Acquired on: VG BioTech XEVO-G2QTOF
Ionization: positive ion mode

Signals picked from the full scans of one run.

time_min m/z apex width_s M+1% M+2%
3.75 934.261 8.9e2 1 - -
3.75 387.201 7.3e2 7 - -
3.75 185.083 4.7e2 0 - -
3.75 790.368 5.1e2 1 - -
3.75 401.157 4.6e2 2 - -
3.75 619.732 5.9e2 1 - -
3.76 417.173 1.4e3 1 35 -
3.76 289.169 7.3e2 0 - -
3.76 422.150 5.5e2 2 63 -
3.76 435.142 1.1e3 1 - -
3.76 168.065 5.2e2 4 - -
3.76 621.254 4.7e2 1 - -
3.76 417.163 1.5e3 1 - -
3.76 549.255 1.2e3 3 - -
3.76 843.290 8.1e2 3 - -
3.76 396.195 7.0e2 1 32 -
3.76 414.223 5.7e2 2 - -
3.76 423.152 5.5e2 5 - -
3.76 135.117 5.0e2 2 - -
3.76 528.233 8.7e2 1 35 -
3.76 604.266 5.6e2 1 39 -
3.76 137.096 5.6e2 5 - -
3.76 811.350 5.0e2 2 - -
3.76 800.351 4.8e2 1 - -
3.77 441.253 8.9e2 4 - -
3.77 827.325 8.6e2 1 - -
3.77 169.050 5.5e2 3 - -
3.77 801.360 4.6e2 2 - -
3.77 223.060 1.6e3 3 - -
3.77 557.244 1.5e3 3 - -
3.77 253.143 1.4e3 2 - -
3.77 289.165 1.3e3 3 - -
3.77 325.111 9.2e2 2 - -
3.77 620.740 9.1e2 1 - -
3.77 215.131 6.7e2 1 - -
3.77 209.118 6.4e2 4 - -
3.77 227.128 6.3e2 3 - -
3.77 366.137 5.5e2 3 - -
3.77 235.133 8.3e2 2 - -
3.77 603.770 7.4e2 3 - -
